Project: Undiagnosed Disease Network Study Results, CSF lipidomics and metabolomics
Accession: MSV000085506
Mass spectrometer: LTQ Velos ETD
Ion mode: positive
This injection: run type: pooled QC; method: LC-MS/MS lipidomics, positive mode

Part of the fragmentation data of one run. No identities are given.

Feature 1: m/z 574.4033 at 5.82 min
m/z  Height
419.4014  0.089
420.3824  0.074
451.4669  0.136
452.4301  0.345
486.5438  0.074
496.3661  0.064
497.3255  0.226
502.7069  0.068
511.3871  0.092
514.2254  0.123
516.3639  0.072
539.3339  0.223
542.4770  0.078
543.8239  0.067
555.1971  0.093
556.4264  1.000
557.3748  0.730
565.3428  0.118

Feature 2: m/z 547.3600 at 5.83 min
m/z  Height
475.1471  0.091
475.8249  0.013
487.3115  0.099
488.3195  0.025
489.2856  0.017
503.0521  0.022
528.4720  0.012
529.3746  0.152
530.3504  0.108
538.1782  1.000
538.8478  0.234

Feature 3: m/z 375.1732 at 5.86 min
m/z  Height
263.0481  0.528
264.0515  0.034
319.1109  1.000
320.1145  0.086
375.1742  0.636

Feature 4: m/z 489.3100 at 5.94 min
m/z  Height
359.2197  0.017
375.1532  0.021
376.2264  0.077
377.1976  0.088
431.2904  0.069
432.3286  0.568
433.3036  1.000
471.3883  0.862
472.3866  0.891

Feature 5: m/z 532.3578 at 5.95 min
m/z  Height
403.2217  0.024
431.2001  0.198
487.2768  1.000
515.3535  0.906

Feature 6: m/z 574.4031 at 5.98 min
m/z  Height
412.1910  0.094
427.6646  0.092
437.4524  0.122
441.3900  0.086
446.9127  0.095
466.8458  0.095
481.0817  1.000
482.0580  0.142
487.3379  0.217
497.3882  0.122
514.0984  0.119
515.3580  0.092
516.3260  0.097
539.4160  0.299
555.7412  0.187
556.5951  0.331
557.3414  0.607
574.4063  0.680

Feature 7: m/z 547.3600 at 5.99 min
m/z  Height
367.3006  0.062
403.2466  0.124
431.3001  0.067
473.3562  0.071
475.4538  0.085
485.8147  0.087
487.2720  1.000
488.3426  0.216
489.2586  0.129
503.4151  0.096
511.1727  0.147
512.2713  0.127
515.3333  0.072
528.4908  0.131
529.4183  0.897
530.3867  0.969
538.2694  0.627
538.9716  0.219

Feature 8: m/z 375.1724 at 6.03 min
m/z  Height
263.0477  0.441
319.1105  1.000
375.1736  0.553

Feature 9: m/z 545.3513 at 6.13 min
m/z  Height
208.9552  0.086
283.2281  0.089
355.2039  0.088
357.1766  0.085
405.4866  0.103
413.2967  0.115
415.2259  0.146
457.2393  0.109
485.1125  0.326
487.3304  0.219
489.2177  0.566
501.2485  0.078
509.4278  0.117
510.3882  0.084
513.3560  0.105
526.6673  0.211
527.3704  1.000
528.4275  0.377

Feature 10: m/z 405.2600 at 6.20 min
m/z  Height
349.0882  1.000
373.2253  0.066
387.3214  0.098

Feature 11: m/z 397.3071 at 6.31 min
m/z  Height
211.1543  0.079
223.0841  0.075
235.0708  0.101
256.9584  0.074
267.1705  0.184
271.0349  0.133
281.1728  0.080
295.1928  0.091
309.3102  0.246
333.1428  0.072
337.2805  0.400
339.2718  0.141
351.2625  0.337
353.2151  0.117
361.3404  0.109
379.2058  1.000
380.2169  0.147
388.8134  0.072

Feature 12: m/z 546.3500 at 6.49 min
m/z  Height
184.0614  0.286
185.0611  0.089
186.0831  0.032
335.2461  0.012
403.2097  0.021
417.2899  0.015
526.5750  0.010
527.4283  0.243
528.4358  0.204
529.3545  1.000
530.0253  0.017
546.3564  0.024

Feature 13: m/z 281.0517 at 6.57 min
m/z  Height
137.1765  0.034
151.1908  0.040
165.1920  0.037
168.2051  0.051
189.1930  0.028
193.1725  0.039
207.1414  0.029
221.1705  0.085
223.1579  0.031
225.1239  0.050
235.1671  0.054
239.2263  0.039
245.2190  0.284
246.2291  0.181
253.3092  0.067
262.2827  0.045
263.2418  1.000
264.2319  0.426

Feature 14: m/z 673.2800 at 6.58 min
m/z  Height
198.9931  0.022
331.0874  0.061
387.1507  0.143
505.0963  0.107
561.1592  0.757
617.2215  1.000
673.2847  0.353

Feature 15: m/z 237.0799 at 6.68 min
m/z  Height
104.1411  0.121
109.1177  0.065
112.9117  0.047
123.1032  0.068
135.0990  0.039
138.1262  0.067
139.1491  0.084
152.1331  0.040
153.1975  0.067
163.1460  0.039
171.1326  0.050
177.1032  0.136
179.1032  0.190
191.0960  0.121
195.0992  0.229
209.1283  0.056
219.1521  1.000
220.2189  0.044

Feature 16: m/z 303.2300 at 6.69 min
m/z  Height
151.1331  0.029
179.2052  0.037
181.1270  0.028
193.1624  0.031
195.2446  0.040
215.1730  0.075
217.2719  0.027
227.2699  0.026
229.2204  0.030
243.2180  0.069
245.1805  0.091
247.2347  0.072
257.2090  0.152
259.3037  0.026
261.2385  0.047
267.2301  0.108
275.2602  0.071
285.2433  1.000

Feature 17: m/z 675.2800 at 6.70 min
m/z  Height
200.9899  0.016
333.0843  0.056
387.1505  0.014
388.1542  0.022
389.1475  0.122
506.0995  0.018
507.0939  0.088
561.1595  0.027
562.1625  0.120
563.1567  0.688
617.2198  0.015
618.2253  0.151
619.2195  1.000
675.2834  0.373

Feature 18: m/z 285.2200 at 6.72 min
m/z  Height
123.1402  0.080
135.0713  0.219
159.1489  0.094
161.1061  0.149
163.1665  0.088
175.2017  0.084
177.1903  0.110
187.0987  0.136
201.1750  0.154
203.1095  0.082
205.1744  0.124
215.0892  0.176
225.1274  0.210
227.1628  0.169
229.0975  0.382
243.1928  0.612
257.2290  0.363
267.1603  1.000

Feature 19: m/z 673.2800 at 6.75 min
m/z  Height
198.9931  0.024
331.0876  0.066
387.1508  0.148
505.0964  0.104
561.1595  0.764
617.2217  1.000
673.2850  0.354

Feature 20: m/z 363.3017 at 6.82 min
m/z  Height
122.9896  0.083
133.1128  0.070
151.1134  0.064
175.1911  0.059
177.0823  0.057
195.1440  0.438
223.1763  0.059
247.0666  0.077
257.2189  0.155
275.2518  0.056
285.2488  0.063
303.2428  0.370
305.2031  0.158
307.1642  0.138
321.2286  0.081
327.1966  0.102
345.2872  1.000
346.2176  0.217

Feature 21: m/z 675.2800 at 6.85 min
m/z  Height
200.9898  0.016
331.0871  0.011
333.0845  0.052
387.1512  0.016
388.1533  0.025
389.1474  0.120
506.0992  0.015
507.0934  0.092
561.1585  0.042
562.1627  0.135
563.1567  0.734
617.2200  0.022
618.2252  0.169
619.2195  1.000
675.2834  0.365

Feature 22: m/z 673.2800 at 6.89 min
m/z  Height
198.9930  0.016
331.0872  0.050
387.1505  0.135
505.0959  0.087
561.1591  0.678
617.2213  1.000
673.2842  0.412

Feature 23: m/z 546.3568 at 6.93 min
m/z  Height
124.9815  0.016
184.0771  1.000
528.4089  0.938
529.3945  0.166

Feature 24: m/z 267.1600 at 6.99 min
m/z  Height
123.0968  0.292
125.0587  0.054
161.1322  0.071
169.0808  0.580
171.1979  0.063
183.1316  0.256
191.1468  0.054
193.2037  0.096
197.2384  0.126
203.2603  0.131
207.1717  0.177
209.0891  0.207
211.0901  0.344
221.1614  0.105
225.1848  0.285
231.2114  0.154
249.1984  1.000
250.2664  0.060

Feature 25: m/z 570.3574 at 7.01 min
m/z  Height
184.0617  0.901
265.2396  0.010
371.2528  0.086
507.3119  0.011
509.4858  0.022
510.3538  0.103
511.2964  0.033
512.3499  0.014
535.3784  0.015
551.7946  0.041
552.4230  1.000
553.4610  0.699

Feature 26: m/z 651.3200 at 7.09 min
m/z  Height
163.1127  0.119
219.1754  1.000
377.0933  0.027
433.1561  0.022
539.1989  0.079
595.2615  0.570
651.3230  0.150

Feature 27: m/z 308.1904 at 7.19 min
m/z  Height
102.1336  0.026
129.1001  0.142
168.1999  0.085
171.1475  0.199
176.0860  0.302
208.2077  0.028
218.1787  0.209
248.2086  0.019
250.1690  0.022
262.0953  0.020
267.1967  1.000
271.1822  0.024
272.2669  0.120
273.2594  0.017
285.1047  0.185
289.1882  0.064
290.2070  0.691
291.1643  0.075

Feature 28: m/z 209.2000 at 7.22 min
m/z  Height
100.0439  0.057
113.1478  0.023
121.0787  0.036
124.1577  0.026
125.1318  0.017
133.1152  0.024
139.0755  0.090
149.0291  0.170
151.1079  0.078
152.1920  0.094
153.1329  0.093
163.0775  0.059
167.1036  0.176
173.1460  0.028
181.1858  0.037
182.2064  0.200
191.0856  0.647
209.1998  1.000

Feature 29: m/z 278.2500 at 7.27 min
m/z  Height
123.1609  0.036
135.1426  0.019
142.1596  0.028
151.0995  0.027
163.1398  0.075
170.1154  0.040
173.1515  0.020
177.1632  0.048
184.1699  0.033
194.1675  0.034
196.2410  0.039
205.1572  0.017
208.2622  0.036
222.2513  0.047
233.2443  0.017
243.2285  0.447
260.2608  0.061
261.2189  1.000

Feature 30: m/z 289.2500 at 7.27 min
m/z  Height
106.0865  0.019
123.1172  0.018
149.1331  0.028
161.1331  0.016
163.1486  0.015
175.1488  0.020
187.1489  0.024
193.1595  0.031
201.1648  0.015
203.1803  0.015
215.1804  0.027
217.1958  0.014
219.1389  0.014
229.1961  0.017
231.2119  0.023
245.2273  0.094
271.2430  0.385
289.2538  1.000

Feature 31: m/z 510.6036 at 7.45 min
m/z  Height
133.0846  0.051
134.0909  0.046
136.1065  0.014
150.0857  0.027
162.1112  0.092
163.1175  0.510
164.1237  0.322
184.0744  0.014
190.0840  0.014
191.0904  0.409
191.1122  0.019
192.0965  1.000
192.1179  0.021
193.1025  0.350
209.1234  0.032
210.1295  0.769
211.1339  0.027
510.6037  0.017

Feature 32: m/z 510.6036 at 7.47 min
m/z  Height
133.1633  0.015
149.1787  0.014
150.1590  0.023
162.1400  0.040
163.1496  0.125
164.1344  0.027
184.1076  0.016
191.1065  0.168
192.1057  0.346
193.1149  0.147
209.2468  0.068
210.1177  1.000
211.1039  0.071
390.6753  0.017
463.6533  0.239
464.6548  0.342
491.6669  0.411
493.4604  0.045

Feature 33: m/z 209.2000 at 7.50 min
m/z  Height
111.0265  0.008
113.0381  0.020
127.0870  0.016
135.0988  0.039
139.1233  0.123
140.1140  0.007
149.0871  0.163
151.1063  0.068
153.1443  0.067
163.1700  0.040
165.1528  0.017
167.1954  0.183
173.2232  0.020
177.2207  0.016
181.1458  0.024
189.9518  0.012
191.1219  0.501
209.1989  1.000

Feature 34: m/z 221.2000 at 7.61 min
m/z  Height
109.0949  0.020
113.0851  0.011
119.1513  0.011
123.0416  0.013
133.1001  0.018
135.1335  0.009
147.1932  0.027
149.0616  0.011
161.1143  0.082
162.2052  0.013
163.1153  0.056
165.1283  0.017
175.2038  0.082
177.1912  0.032
179.0327  0.034
193.2141  0.031
203.1473  0.229
221.2012  1.000

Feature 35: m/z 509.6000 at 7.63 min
m/z  Height
132.0780  0.017
133.0845  0.078
134.0906  0.035
149.0795  0.019
150.0860  0.022
162.1111  0.287
163.1173  0.548
164.1236  0.205
190.0841  0.089
191.0902  0.833
191.1119  0.029
192.0964  1.000
193.1025  0.222
209.1230  0.464
210.1293  0.483
389.3065  0.029
490.9481  0.030
509.5960  0.018

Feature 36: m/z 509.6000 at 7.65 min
m/z  Height
150.1260  0.041
162.1865  0.155
163.1146  0.154
164.0809  0.034
190.1148  0.061
191.0586  0.440
192.0931  0.460
193.1288  0.128
209.0912  0.846
210.1330  1.000
211.1115  0.052
327.2874  0.044
389.4700  0.042
411.3723  0.062
449.2888  0.057
462.6511  0.298
473.4387  0.036
492.5392  0.057

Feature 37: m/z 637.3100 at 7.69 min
m/z  Height
239.0484  0.010
337.0260  0.038
393.0893  0.125
394.0925  0.026
469.1203  0.027
525.1832  0.327
526.1866  0.127
581.2465  1.000
582.2496  0.479
583.2510  0.031
637.3092  0.291

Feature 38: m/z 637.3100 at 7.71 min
m/z  Height
526.7451  0.290
528.6678  0.040
581.4965  1.000
582.3010  0.581

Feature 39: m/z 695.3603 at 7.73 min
m/z  Height
181.1780  0.031
299.2885  0.026
321.2063  0.025
323.1863  0.067
591.2762  0.029
604.2098  0.060
609.7390  0.031
636.4773  0.057
637.5809  0.030
638.3506  0.056
639.4569  0.028
642.4777  0.029
648.2486  0.060
656.3518  0.083
663.6057  0.034
672.0312  0.048
686.8083  1.000
687.4631  0.228

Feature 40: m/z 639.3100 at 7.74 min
m/z  Height
337.0250  0.028
338.0286  0.032
339.0296  0.021
393.0880  0.050
394.0914  0.080
395.0930  0.072
470.1244  0.020
471.1251  0.025
525.1839  0.021
526.1856  0.150
527.1880  0.292
581.2486  0.015
582.2489  0.251
583.2511  1.000
639.3148  0.152

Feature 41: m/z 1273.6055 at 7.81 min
m/z  Height
136.1590  0.036
172.1423  0.035
341.7614  0.035
393.0903  0.060
469.1003  0.064
510.1541  0.042
525.1816  0.291
581.2448  1.000
633.8875  0.039
637.3062  0.242
659.3151  0.045
739.8399  0.037
870.2468  0.041
968.0917  0.038
1041.1777  0.043
1046.7395  0.035
1065.5177  0.039
1186.2239  0.037

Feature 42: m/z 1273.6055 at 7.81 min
m/z  Height
469.1216  0.017
525.1972  0.114
581.2744  0.372
637.3499  1.000
638.0352  0.024

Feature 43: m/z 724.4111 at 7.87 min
m/z  Height
437.0353  0.131
548.1780  0.165
594.3565  0.124
637.4208  0.437
638.3842  0.355
657.6078  0.121
672.6184  0.130
673.7733  0.195
675.3583  0.482
675.9677  0.128
677.7525  0.340
679.1161  0.258
685.9113  0.139
690.5475  0.552
693.4330  0.134
706.5168  1.000
707.5894  0.314
713.0657  0.244

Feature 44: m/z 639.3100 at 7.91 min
m/z  Height
147.1175  0.020
239.0470  0.015
240.0515  0.012
337.0250  0.054
338.0283  0.065
339.0287  0.041
393.0869  0.070
394.0908  0.138
395.0930  0.105
470.1228  0.031
471.1246  0.049
525.1890  0.024
526.1852  0.179
527.1874  0.408
581.2476  0.015
582.2482  0.257
583.2505  1.000
639.3138  0.099

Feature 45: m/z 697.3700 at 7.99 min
m/z  Height
551.2657  0.019
567.3689  0.027
623.4841  0.028
625.9524  0.377
626.6167  0.050
637.3539  1.000
638.3608  0.140
639.4102  0.060
641.2701  0.022
653.2729  0.055
659.1097  0.123
660.3417  0.026
661.3914  0.034
665.6826  0.049
678.7058  0.027
679.4435  0.088
680.5290  0.047
689.0361  0.333

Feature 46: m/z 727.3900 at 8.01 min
m/z  Height
122.0035  0.012
153.9562  0.014
160.0062  0.016
205.9598  0.013
237.2082  0.013
275.9261  0.013
320.9795  0.016
323.7786  0.014
369.1850  0.084
399.1155  0.018
502.9381  0.018
525.1693  0.018
557.2020  0.036
613.2707  0.339
652.8541  0.017
665.5333  0.013
669.3348  1.000
727.3865  0.403

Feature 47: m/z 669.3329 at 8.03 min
m/z  Height
181.0267  0.169
189.0319  0.028
227.0478  0.029
245.0948  0.072
283.1104  0.115
297.1265  0.018
313.1213  0.292
339.1733  0.032
353.1894  0.028
369.1842  1.000
370.1873  0.023
383.1999  0.036
501.1460  0.040
557.2084  0.544
558.2097  0.016
613.2715  0.985
614.2790  0.035
669.3348  0.462

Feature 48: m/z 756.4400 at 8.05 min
m/z  Height
149.9652  0.027
184.0714  0.032
190.8306  0.028
291.3596  0.033
369.1852  0.105
446.1008  0.033
450.7668  0.028
546.7623  0.028
557.2196  0.061
613.2712  0.320
647.4526  0.031
669.3346  1.000
756.4391  0.266

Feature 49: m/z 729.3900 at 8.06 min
m/z  Height
181.0269  0.049
237.2619  0.041
313.1209  0.072
341.8033  0.041
369.1832  0.301
370.1866  0.453
371.1930  0.076
512.9921  0.046
557.2026  0.099
558.2134  0.160
559.2225  0.055
613.2720  0.246
614.2746  0.941
615.2778  0.364
618.3314  0.044
669.3374  0.144
670.3372  1.000
671.3404  0.521

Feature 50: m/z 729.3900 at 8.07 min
m/z  Height
669.4016  0.190
670.3712  1.000
671.3339  0.172

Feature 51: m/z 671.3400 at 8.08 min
m/z  Height
181.0270  0.224
182.0304  0.047
245.0952  0.077
283.1106  0.104
284.1143  0.079
313.1216  0.232
314.1251  0.225
315.1271  0.057
369.1847  0.626
370.1877  0.881
371.1902  0.293
557.2094  0.136
558.2130  0.557
559.2152  0.291
613.2712  0.117
614.2758  1.000
615.2779  0.665
671.3411  0.365

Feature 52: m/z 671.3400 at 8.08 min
m/z  Height
369.3558  0.057
370.3526  0.072
557.3441  0.025
558.3468  0.081
559.3533  0.018
613.7399  0.239
614.4330  1.000
615.1500  0.271

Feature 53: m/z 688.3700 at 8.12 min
m/z  Height
184.1013  0.049
470.3677  0.015
514.2202  0.010
551.3678  0.021
585.3579  0.012
603.1374  0.010
611.5045  0.013
628.5153  0.023
629.5174  0.036
630.4382  0.010
645.5541  0.049
650.0065  0.016
653.4885  0.024
670.7361  0.128
671.4440  1.000
672.1151  0.010

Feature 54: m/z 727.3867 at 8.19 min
m/z  Height
99.8636  0.051
143.0344  0.048
170.1323  0.052
197.1375  0.043
223.7561  0.051
235.7787  0.049
324.7830  0.048
369.1833  0.340
397.9546  0.046
527.1928  0.045
557.2133  0.155
613.2707  0.867
633.9858  0.066
669.3333  1.000
672.0231  0.054
706.0931  0.054
709.9796  0.056
727.3806  0.075

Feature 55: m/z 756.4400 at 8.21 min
m/z  Height
313.3785  0.011
477.3476  0.010
635.5989  0.014
669.3264  1.000
671.2872  0.013
696.5227  0.013
697.5364  0.011
698.4799  0.015
712.5273  0.013
713.5829  0.019
731.3811  0.013
738.3636  0.044
739.4955  0.102
747.3054  0.094
748.1248  0.030

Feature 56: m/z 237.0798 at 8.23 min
m/z  Height
104.1217  0.125
113.0783  0.019
121.1498  0.093
123.1631  0.105
139.1570  0.020
141.0983  0.060
152.0459  0.084
153.1902  0.021
169.0965  0.022
177.1379  0.078
179.1978  0.151
191.2407  0.069
194.1113  0.034
195.1759  0.028
205.0555  0.028
209.2129  0.107
219.2574  1.000
220.2489  0.045

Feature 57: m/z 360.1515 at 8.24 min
m/z  Height
133.0452  0.042
150.0911  0.105
214.0372  0.028
217.2259  0.027
255.2861  0.049
283.1723  0.078
285.2377  0.030
287.0925  0.053
297.3578  0.037
300.1218  0.056
301.0357  0.032
311.1577  0.355
315.2240  0.039
316.8996  0.039
325.2213  0.064
341.3228  0.069
343.0838  1.000
344.0493  0.042

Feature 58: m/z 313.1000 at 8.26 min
m/z  Height
91.0386  0.010
107.0525  0.055
207.0336  0.058
208.0333  0.056
209.0296  0.072
210.0122  0.012
211.0092  0.017
223.0284  0.050
224.0284  0.067
225.0435  0.161
226.0441  0.199
227.0116  0.008
227.0404  0.218
229.0195  0.010
241.0388  0.085
242.0392  0.118
243.0354  0.110
313.0972  1.000

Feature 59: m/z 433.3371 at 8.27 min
m/z  Height
133.1087  0.102
134.0908  0.038
136.1064  0.036
162.1112  0.190
163.0954  0.038
163.1174  0.611
164.1014  0.040
190.1064  0.037
191.1125  0.077
192.0965  0.038
204.0997  0.056
205.1060  1.000
206.1120  0.971
223.1389  0.625
372.3109  0.059
373.3166  0.225
414.3208  0.026
415.3304  0.031

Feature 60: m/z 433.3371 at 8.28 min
m/z  Height
133.0882  0.037
163.1402  0.018
166.0958  0.015
204.1291  0.013
205.1123  0.129
206.1171  0.115
222.2553  0.031
223.1536  1.000
372.3243  0.049
373.3527  0.144
400.3790  0.197
401.3462  0.600
414.3854  0.094
415.4246  0.236

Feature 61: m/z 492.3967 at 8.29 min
m/z  Height
99.0434  0.470
238.2044  0.440
239.1621  0.587
369.9923  0.449
431.9937  0.459
433.2690  1.000

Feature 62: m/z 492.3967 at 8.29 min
m/z  Height
239.1566  0.262
275.2215  0.166
281.0638  0.146
404.4582  0.186
415.2838  0.156
431.3130  0.153
432.2252  0.392
433.2019  0.449
434.2651  0.304
435.1523  0.150
439.3599  0.205
447.4738  0.384
456.4709  0.198
457.2304  0.223
464.5418  0.131
473.4308  0.878
474.4163  0.995
475.4128  1.000

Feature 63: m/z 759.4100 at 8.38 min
m/z  Height
184.0742  0.092
185.0774  0.010
189.0323  0.011
241.0636  0.055
245.0950  0.096
301.1573  0.034
315.1370  0.012
345.1477  0.012
371.1992  0.065
401.2105  1.000
402.2137  0.102
645.2986  0.024
701.3594  0.493
702.3649  0.101
759.4193  0.021

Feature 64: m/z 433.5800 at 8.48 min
m/z  Height
133.0838  0.182
133.1086  1.000
134.1117  0.012
415.3592  0.024

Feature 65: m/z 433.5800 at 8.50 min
m/z  Height
133.0481  0.546
134.1416  0.015
223.1353  0.014
321.0285  0.011
386.9060  0.045
397.4410  0.011
401.3909  0.011
415.5092  1.000
416.2327  0.050

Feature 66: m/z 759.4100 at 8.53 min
m/z  Height
117.8621  0.012
138.8732  0.013
151.1758  0.014
184.0738  0.030
198.0574  0.013
241.0627  0.061
245.0951  0.089
260.8669  0.012
283.2642  0.134
284.2683  0.045
301.1562  0.019
345.1466  0.014
371.1993  0.044
401.2102  1.000
450.8165  0.013
523.6763  0.012
568.8650  0.012
701.3592  0.411

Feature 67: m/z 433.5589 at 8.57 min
m/z  Height
90.0551  0.017
91.0613  0.014
114.0666  0.044
133.0835  1.000
133.1074  0.039

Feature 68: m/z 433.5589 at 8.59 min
m/z  Height
133.1116  1.000
415.4740  0.442
416.2923  0.033

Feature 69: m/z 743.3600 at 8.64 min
m/z  Height
605.3412  0.088
613.3665  0.111
658.4792  0.076
659.3920  0.074
669.4916  0.197
670.5210  0.130
682.6164  0.123
683.4846  0.285
684.7759  0.253
685.4319  1.000
687.3140  0.100
692.8378  0.083
698.7380  0.091
699.6488  0.087
707.5852  0.127
724.6564  0.213
725.5687  0.331
726.5573  0.143

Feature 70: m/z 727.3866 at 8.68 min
m/z  Height
339.2582  0.038
499.2805  0.042
597.3870  0.072
613.2422  0.037
639.3121  0.055
661.6980  0.063
664.3415  0.048
667.3552  0.240
669.3007  1.000
671.2358  0.081
681.3905  0.053
683.3546  0.051
691.4128  0.070
695.5845  0.055
701.8317  0.060
708.3430  0.049
709.6019  0.241
710.5378  0.070

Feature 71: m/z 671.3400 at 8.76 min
m/z  Height
181.0266  0.238
182.0302  0.056
245.0950  0.079
283.1107  0.104
284.1135  0.091
313.1214  0.232
314.1245  0.230
315.1267  0.063
369.1841  0.701
370.1872  0.903
371.1898  0.321
557.2080  0.141
558.2118  0.588
559.2144  0.328
613.2704  0.114
614.2747  1.000
615.2771  0.731
671.3398  0.386

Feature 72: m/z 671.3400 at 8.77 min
m/z  Height
369.2236  0.039
370.2429  0.051
371.2081  0.018
557.3041  0.014
558.2905  0.051
559.2580  0.026
575.4127  0.010
593.4182  0.023
613.6444  0.204
614.4281  1.000
615.3021  0.522
639.3821  0.013
653.3887  0.012

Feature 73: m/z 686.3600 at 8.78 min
m/z  Height
431.2073  0.049
459.4128  0.051
468.1226  0.038
600.9139  0.060
609.4975  0.053
612.2337  0.045
625.7447  0.036
626.5706  0.039
627.3989  0.071
628.4503  0.044
630.3845  0.037
641.3801  0.051
650.3538  0.045
651.4089  0.036
656.6035  0.044
667.7996  0.074
668.4659  0.277
669.4726  1.000

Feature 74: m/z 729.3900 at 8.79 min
m/z  Height
267.1739  0.047
429.2266  0.024
501.3358  0.019
599.4728  0.031
613.4308  0.050
614.3943  0.023
639.3506  0.017
641.4216  0.027
644.4252  0.059
669.3910  0.420
670.5012  0.414
671.4379  1.000
672.6866  0.026
691.5057  0.019
692.5974  0.021
693.5649  0.022
710.5162  0.027
711.5363  0.086
